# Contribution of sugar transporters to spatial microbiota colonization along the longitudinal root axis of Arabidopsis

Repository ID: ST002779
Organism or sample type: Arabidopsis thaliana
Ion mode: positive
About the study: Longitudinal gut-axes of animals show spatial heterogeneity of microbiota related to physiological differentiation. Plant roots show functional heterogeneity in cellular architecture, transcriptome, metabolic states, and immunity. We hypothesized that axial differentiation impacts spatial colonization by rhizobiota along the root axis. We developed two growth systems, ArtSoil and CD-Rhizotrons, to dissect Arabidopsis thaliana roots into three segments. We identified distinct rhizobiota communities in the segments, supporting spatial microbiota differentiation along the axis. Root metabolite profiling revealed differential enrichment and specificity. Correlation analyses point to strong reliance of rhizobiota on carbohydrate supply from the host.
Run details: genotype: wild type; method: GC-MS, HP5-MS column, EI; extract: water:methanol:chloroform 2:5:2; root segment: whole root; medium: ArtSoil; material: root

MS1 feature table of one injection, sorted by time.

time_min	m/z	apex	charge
19.01	279.082	4.1e3	1
19.01	339.052	3.7e3	-
19.01	489.075	3.6e3	-
19.01	205.060	3.6e3	-
19.01	284.059	3.4e3	-
19.01	458.991	3.3e3	-
19.01	534.992	3.3e3	1
19.01	359.078	2.9e3	-
19.01	433.101	2.9e3	1
19.01	460.970	4.9e3	1
19.13	259.125	3.1e3	1
19.16	361.181	6.9e3	1
19.17	204.106	6.3e3	-
19.17	331.168	3.1e3	-
19.17	183.090	2.7e3	-
19.22	371.310	7.8e3	1
19.22	217.099	6.0e3	-
19.22	133.019	2.8e3	-
19.26	217.107	5.6e3	1
19.33	133.019	2.8e3	-
19.34	217.106	6.5e3	-
19.34	361.179	6.2e3	1
19.35	254.123	3.9e3	-
19.40	221.091	1.7e4	1
19.40	295.112	9.2e3	1
19.40	369.133	7.0e3	-
19.40	355.081	3.3e3	-
19.40	282.061	3.1e3	-
19.41	370.133	2.9e3	-
19.44	219.129	5.3e3	-
19.44	117.075	5.4e3	-
19.44	535.243	4.8e3	1
19.44	129.074	3.2e3	-
19.45	253.025	4.2e3	-
19.47	397.363	1.7e4	1
19.47	129.042	1.3e4	-
19.47	412.386	5.4e3	1
19.47	145.073	4.1e3	-
19.47	415.374	2.7e3	1
19.47	217.102	4.9e3	-
